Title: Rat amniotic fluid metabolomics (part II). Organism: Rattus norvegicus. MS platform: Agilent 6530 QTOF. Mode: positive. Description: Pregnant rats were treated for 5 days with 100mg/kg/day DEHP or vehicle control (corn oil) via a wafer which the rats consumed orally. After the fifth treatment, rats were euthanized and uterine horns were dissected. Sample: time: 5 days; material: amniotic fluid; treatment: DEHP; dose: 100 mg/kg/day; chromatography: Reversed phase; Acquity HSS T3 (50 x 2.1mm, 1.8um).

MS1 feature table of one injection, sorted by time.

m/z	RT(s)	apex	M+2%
425.825	1632	2.4e3	-
849.695	1632	2.4e3	-
205.988	1632	1.9e3	-
337.233	1632	1.7e3	-
191.022	1633	2.1e3	-
323.227	1633	2.1e3	-
295.195	1634	2.9e3	-
309.207	1634	2.9e3	-
267.165	1634	1.6e3	-
182.971	1634	4.1e3	-
168.016	1634	1.9e3	-
975.740	1635	3.6e3	-
133.968	1635	1.9e3	-
128.977	1635	2.3e3	-
923.012	1635	1.8e3	-
323.231	1636	1.9e3	-
305.018	1636	2.2e3	-
144.065	1637	2.9e3	-
309.211	1638	2.7e3	-
239.146	1638	2.0e3	-
171.098	1639	1.9e3	-
127.980	1639	6.3e3	-
229.941	1640	2.4e3	-
182.973	1641	3.1e3	-
953.756	1641	2.8e3	-
323.226	1641	2.3e3	-
128.979	1641	2.1e3	-
722.590	1641	2.0e3	-
976.745	1642	2.7e3	-
290.931	1642	2.2e3	-
323.232	1642	2.1e3	-
214.986	1642	2.1e3	-
142.031	1642	2.0e3	-
169.081	1645	2.4e3	-
323.228	1645	2.3e3	-
185.111	1645	4.6e3	-
168.013	1645	1.7e3	-
229.941	1646	2.4e3	-
930.762	1647	1.6e3	-
296.213	1648	1.7e3	-
719.562	1648	1.9e3	-
229.942	1649	3.0e3	-
673.596	1649	2.4e3	-
318.949	1649	2.1e3	-
290.929	1650	1.9e3	-
954.760	1652	1.9e3	-
133.971	1652	1.7e3	-
167.065	1653	6.0e3	-
343.792	1653	2.5e3	-
648.631	1653	1.8e3	-
255.944	1654	1.8e3	-
669.546	1654	3.4e3	-
239.143	1654	1.8e3	-
897.702	1654	1.7e3	-
204.890	1655	1.7e3	-
143.028	1656	3.5e3	-
673.590	1656	2.0e3	-
191.021	1657	1.7e3	-
146.957	1658	2.3e3	-
128.978	1658	2.3e3	-
338.341	1658	1.7e3	-
252.959	1658	1.6e3	-
127.981	1659	6.3e3	-
147.952	1660	3.2e3	-
295.195	1660	3.1e3	-
214.984	1660	2.3e3	-
147.979	1660	1.9e3	-
395.221	1662	1.7e3	-
309.207	1663	3.0e3	-
267.167	1663	1.7e3	-
142.031	1664	1.7e3	-
205.987	1664	2.0e3	-
290.936	1665	1.9e3	-
170.993	1665	1.7e3	-
155.128	1665	2.5e3	-
304.948	1667	1.8e3	-
838.686	1668	2.6e3	-
469.307	1668	1.9e3	-
272.949	1669	3.0e3	-
837.684	1669	5.1e3	-
305.017	1669	2.7e3	-
128.978	1669	2.0e3	-
950.723	1669	1.9e3	-
286.930	1669	1.7e3	-
147.956	1670	3.3e3	-
144.066	1670	2.6e3	-
161.972	1670	2.0e3	-
469.313	1671	1.8e3	-
185.111	1671	4.8e3	-
188.976	1671	4.1e3	-
128.983	1671	2.5e3	-
144.979	1672	4.3e3	-
318.950	1672	1.7e3	-
670.607	1672	4.0e3	-
127.966	1675	8.1e3	-
669.548	1675	2.4e3	-
211.115	1675	1.7e3	-
646.610	1676	1.9e3	-
395.223	1676	1.7e3	-
191.022	1677	1.9e3	-
